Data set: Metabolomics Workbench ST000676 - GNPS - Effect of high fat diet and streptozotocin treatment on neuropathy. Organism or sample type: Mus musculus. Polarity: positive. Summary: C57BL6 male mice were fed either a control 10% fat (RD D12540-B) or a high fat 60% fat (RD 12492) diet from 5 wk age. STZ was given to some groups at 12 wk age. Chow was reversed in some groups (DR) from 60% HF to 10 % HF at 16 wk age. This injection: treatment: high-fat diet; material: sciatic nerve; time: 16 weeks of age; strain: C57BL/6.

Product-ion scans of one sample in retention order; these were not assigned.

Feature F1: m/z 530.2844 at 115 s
strong (>30%): 530.2915
medium (5-30%): 367.2845 389.3050 487.2422
weak (<5%): 120.9661 164.0073 358.3088 441.2376 473.1236 474.1294 484.2836 512.3105 528.5855

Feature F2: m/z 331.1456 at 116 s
strong (>30%): 220.1233 235.1471
medium (5-30%): 205.1017 223.1454 313.1341 331.1462
weak (<5%): 91.0549 149.0214 150.0244 281.1086 313.1526 314.1423 314.2904

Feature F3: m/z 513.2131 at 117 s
strong (>30%): 457.1519 513.2133
weak (<5%): 393.1822

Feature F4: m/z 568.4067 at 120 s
strong (>30%): 510.3557
medium (5-30%): 184.0728 492.3442 568.4107

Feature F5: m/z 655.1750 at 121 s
strong (>30%): 497.0888 599.1107 655.1815
medium (5-30%): 125.1061 533.3384 582.2641 638.2914 638.3201
weak (<5%): 184.0670 510.3644 511.3825 532.3326 534.3600 553.1422

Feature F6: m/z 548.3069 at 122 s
strong (>30%): 119.0856 531.2738 548.3079
medium (5-30%): 133.0644 263.1274 397.2015 411.1797 489.2368
weak (<5%): 104.1073 235.1486 307.1168

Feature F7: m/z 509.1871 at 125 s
strong (>30%): 368.2878 453.1215 509.1841
medium (5-30%): 223.0511 367.2831 379.0995 397.0600 436.1581 492.2268
weak (<5%): 159.0816 321.0296 335.1776 378.1069 380.0952

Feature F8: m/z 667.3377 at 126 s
strong (>30%): 137.0707 667.3382
medium (5-30%): 607.1382 607.2654 650.3685
weak (<5%): 137.1066 504.1725 533.3457 569.2366 606.2628 607.2465 608.3212 608.3431

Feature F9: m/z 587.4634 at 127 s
strong (>30%): 531.1240 532.3257
medium (5-30%): 99.0913 471.0965 473.2612 475.0499 503.1617 505.3454 525.2440 526.1986 532.3648
weak (<5%): 526.2197

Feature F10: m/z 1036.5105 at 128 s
strong (>30%): 531.2738 548.2995 1036.5100
medium (5-30%): 397.2009 506.3592
weak (<5%): 119.0852 411.1806 547.2695

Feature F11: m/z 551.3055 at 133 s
strong (>30%): 534.2828
medium (5-30%): 119.0847 120.0897 295.1977 533.2831 551.3068
weak (<5%): 121.0910 133.0661 264.1310 266.1399 399.2157 464.3148 490.2177 491.2189

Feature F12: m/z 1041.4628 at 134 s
strong (>30%): 553.2534 1041.4606
medium (5-30%): 510.3527 511.3544
